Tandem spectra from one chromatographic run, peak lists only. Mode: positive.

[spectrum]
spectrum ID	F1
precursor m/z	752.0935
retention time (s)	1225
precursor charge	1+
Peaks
170.9504; 8
653.4956; 21
654.4529; 3
733.5706; 5
735.0221; 100

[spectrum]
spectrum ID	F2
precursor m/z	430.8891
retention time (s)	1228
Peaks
208.9309; 11
210.9874; 5
311.3039; 9
318.9022; 46
320.9153; 100
413.2777; 5

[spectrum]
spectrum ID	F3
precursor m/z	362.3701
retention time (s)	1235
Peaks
119.0856; 18
120.0889; 20
121.0922; 4
240.2686; 2
241.2718; 6
242.2751; 4
243.2874; 1
244.2908; 1
362.3692; 100

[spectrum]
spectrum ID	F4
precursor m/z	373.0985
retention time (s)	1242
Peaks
283.2630; 100
284.2664; 85

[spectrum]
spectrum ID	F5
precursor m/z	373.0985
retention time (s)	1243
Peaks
283.2220; 100
284.2049; 25
356.9994; 7

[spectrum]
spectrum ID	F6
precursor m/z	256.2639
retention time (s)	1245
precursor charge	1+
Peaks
60.0653; 21
83.1093; 5
109.0915; 5
130.0901; 6
150.9876; 6
158.9247; 11
179.0840; 21
180.2089; 7
181.2327; 14
192.1923; 16
195.2209; 15
197.1873; 12
198.2366; 14
198.9573; 7
200.1718; 12
201.2433; 12
210.1634; 17
211.9838; 7
214.2356; 29
220.1523; 57
226.1866; 9
228.2604; 19
239.2490; 100

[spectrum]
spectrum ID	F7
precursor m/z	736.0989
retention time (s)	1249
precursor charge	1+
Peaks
183.9843; 46
185.0741; 7
519.4863; 6
547.3220; 6
590.7053; 6
591.6625; 8
601.4865; 6
611.7488; 6
612.7025; 6
637.6821; 8
639.2203; 5
650.2723; 8
651.3276; 14
675.4513; 9
676.3438; 8
677.5972; 21
678.4543; 10
679.4034; 31
680.5081; 6
691.3660; 6
692.6630; 11
700.5347; 7
701.2782; 7
704.3285; 7
717.5082; 14
718.9286; 100
719.8077; 15
726.7570; 9

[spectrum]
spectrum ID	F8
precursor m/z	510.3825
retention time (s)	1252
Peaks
104.0567; 12
105.1019; 12
106.1140; 5
184.0663; 18
203.1005; 5
311.2198; 34
338.2728; 47
377.3354; 8
422.4771; 6
423.3781; 5
424.9996; 7
426.0441; 5
429.7369; 15
430.3989; 31
449.1480; 32
450.1507; 21
450.9979; 5
451.9278; 24
452.9023; 7
454.2767; 6
465.3732; 17
475.3626; 8
492.3736; 100
493.4144; 52
495.1026; 5
499.0049; 11
501.9160; 12
504.4858; 23

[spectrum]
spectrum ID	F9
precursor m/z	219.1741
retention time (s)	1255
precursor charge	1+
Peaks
101.1270; 14
145.0749; 100
149.1941; 23
159.0068; 11
177.2158; 62
188.9706; 18
201.0731; 43
203.0582; 59

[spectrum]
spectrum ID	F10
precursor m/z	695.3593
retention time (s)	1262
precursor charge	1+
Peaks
184.0980; 4
610.4982; 100
635.5944; 4
639.2865; 7
651.8376; 4
663.5587; 4
677.5187; 8
678.5387; 8

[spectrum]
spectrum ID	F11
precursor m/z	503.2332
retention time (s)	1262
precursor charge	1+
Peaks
117.0103; 5
122.0715; 20
147.0209; 10
165.0304; 4
321.0289; 42
377.0915; 100
382.2784; 4
433.1549; 16
444.2585; 4
447.1701; 13
503.2316; 62

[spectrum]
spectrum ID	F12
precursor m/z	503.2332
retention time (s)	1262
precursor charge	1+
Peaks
281.1234; 11
373.2254; 35
377.1136; 57
397.2999; 15
410.4425; 22
423.1479; 11
432.3782; 20
433.2042; 100
447.1923; 49
485.5737; 7

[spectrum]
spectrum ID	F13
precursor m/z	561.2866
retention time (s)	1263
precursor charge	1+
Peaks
263.2789; 15
326.2655; 31
363.9848; 23
383.4081; 30
408.7794; 20
470.4704; 22
500.2372; 22
500.9765; 12
513.4505; 19
514.2256; 30
517.2175; 65
531.2913; 25
542.3718; 100
544.8512; 37
559.0953; 29

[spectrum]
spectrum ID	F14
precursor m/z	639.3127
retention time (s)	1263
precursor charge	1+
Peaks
337.0233; 3
338.0269; 3
393.0859; 5
394.0893; 9
395.0911; 7
471.1236; 3
526.1830; 15
527.1859; 33
582.2458; 22
583.2484; 100
639.3112; 15

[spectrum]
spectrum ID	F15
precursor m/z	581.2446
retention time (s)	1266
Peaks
147.1173; 2
239.0473; 2
337.0246; 11
393.0875; 22
394.0910; 3
469.1192; 10
525.1813; 62
526.1849; 14
581.2444; 100

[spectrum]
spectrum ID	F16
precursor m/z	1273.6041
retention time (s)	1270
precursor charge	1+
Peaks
525.2534; 13
581.3961; 42
637.3610; 100

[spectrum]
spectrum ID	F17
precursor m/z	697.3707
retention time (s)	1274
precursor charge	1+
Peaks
337.0244; 5
393.0861; 7
469.0898; 4
525.1784; 29
581.2426; 100
582.9459; 3
637.3076; 20
654.3016; 5
659.2866; 8

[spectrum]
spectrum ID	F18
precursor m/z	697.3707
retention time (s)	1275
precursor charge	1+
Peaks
227.0029; 15
337.3372; 34
441.2418; 8
447.9004; 100
465.3593; 13
577.2945; 20
623.5212; 20
637.3203; 62
659.2930; 46
660.1705; 50
661.5865; 19
676.1518; 20

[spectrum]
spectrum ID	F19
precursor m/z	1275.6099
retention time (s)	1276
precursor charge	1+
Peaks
525.2312; 4
526.2562; 12
527.2458; 8
581.3885; 25
582.3167; 47
583.3481; 22
637.3492; 51
638.3683; 100
639.3234; 67

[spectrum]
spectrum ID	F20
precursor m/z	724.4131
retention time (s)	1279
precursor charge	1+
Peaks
317.2942; 21
355.2932; 35
385.2169; 39
403.3275; 44
508.0540; 46
551.5668; 49
650.4248; 53
669.2415; 18
678.2928; 30
680.8267; 100
699.3123; 56
702.3239; 38
706.3848; 19

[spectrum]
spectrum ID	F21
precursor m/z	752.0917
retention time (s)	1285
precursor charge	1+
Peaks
143.0870; 5
171.0341; 20
257.2199; 4
512.1854; 5
578.3701; 4
654.5790; 12
693.0840; 5
696.3939; 5
717.1694; 5
719.3855; 4
734.4921; 22
735.1495; 100
736.1305; 17

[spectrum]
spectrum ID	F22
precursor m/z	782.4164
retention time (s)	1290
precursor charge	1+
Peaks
146.9819; 14
165.9601; 4
176.8274; 5
184.0732; 100
197.1923; 4
450.8236; 4
469.1058; 5
523.1331; 7
525.1603; 10
525.8918; 5
599.4967; 6
633.7770; 5
637.2675; 4
700.2244; 14
701.2302; 12

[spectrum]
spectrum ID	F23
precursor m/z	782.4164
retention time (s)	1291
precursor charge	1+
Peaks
370.8514; 16
472.9776; 44
519.1213; 28
577.3073; 38
597.5846; 75
631.0492; 21
645.6830; 18
658.7805; 54
699.2483; 82
701.3152; 52
719.3793; 73
722.3619; 68
723.7313; 43
726.3025; 46
737.4390; 27
738.5685; 51
739.4994; 19
764.5494; 100
778.3816; 45

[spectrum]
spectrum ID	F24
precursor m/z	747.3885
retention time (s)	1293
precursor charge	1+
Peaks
183.9985; 100
185.0491; 11
416.3797; 7
427.7862; 8
529.2687; 6
603.4913; 6
607.2834; 6
625.8882; 5
637.5789; 7
642.6418; 6
645.3168; 7
656.8395; 6
659.3845; 13
661.6500; 5
662.4510; 21
663.3944; 11
691.3989; 11
698.3232; 7
703.3441; 9
704.3798; 18
717.5719; 13
718.5928; 32
719.3748; 11
729.6738; 14
730.5752; 11
731.5522; 8
737.8815; 6
739.5753; 6

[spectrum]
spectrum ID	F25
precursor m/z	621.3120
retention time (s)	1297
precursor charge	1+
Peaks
353.1311; 62
509.1563; 5
565.2337; 100

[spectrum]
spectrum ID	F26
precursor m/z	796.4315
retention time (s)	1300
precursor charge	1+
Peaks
184.0575; 35
240.9652; 7
531.5869; 8
534.3403; 6
558.3482; 8
578.3058; 14
589.6296; 8
592.4927; 7
599.5311; 8
638.4625; 9
659.1429; 12
660.3229; 11
673.2144; 8
676.3954; 13
698.7029; 28
711.3967; 7
730.7764; 9
736.4637; 100
737.6671; 74
738.3711; 7
752.5470; 11
755.0900; 6
758.3135; 13
760.4642; 15
764.2369; 8
768.6974; 8
778.4141; 10
779.5575; 22

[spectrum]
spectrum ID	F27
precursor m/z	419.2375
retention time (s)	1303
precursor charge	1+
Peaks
117.0227; 20
193.0516; 14
219.0586; 5
221.0680; 42
297.0993; 100
401.1957; 4

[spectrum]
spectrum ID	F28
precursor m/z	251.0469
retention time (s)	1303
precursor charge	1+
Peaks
125.0434; 4
135.1599; 4
163.1239; 7
175.0536; 45
177.1854; 4
181.2018; 5
191.1573; 5
193.2083; 11
195.1784; 5
208.1693; 4
209.1624; 9
215.2486; 13
223.1598; 8
233.2100; 100
234.1670; 11

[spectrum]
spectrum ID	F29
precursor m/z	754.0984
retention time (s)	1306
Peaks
171.9886; 7
173.0206; 4
564.3900; 7
655.5930; 4
656.6173; 4
695.5314; 4
736.2070; 13
737.0798; 100

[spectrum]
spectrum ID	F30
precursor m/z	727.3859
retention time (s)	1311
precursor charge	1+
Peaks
628.7549; 5
666.9918; 7
667.6744; 12
669.2632; 100
700.3607; 8
709.3323; 6
710.3448; 3

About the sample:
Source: Homo sapiens
Instrument: LTQ Orbitrap Velos
Material: cultured lung cells, lipid extract
Strain: Calu-3
Time: 12 h
Method: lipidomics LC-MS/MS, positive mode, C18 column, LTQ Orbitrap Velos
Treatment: mock infection
Extract: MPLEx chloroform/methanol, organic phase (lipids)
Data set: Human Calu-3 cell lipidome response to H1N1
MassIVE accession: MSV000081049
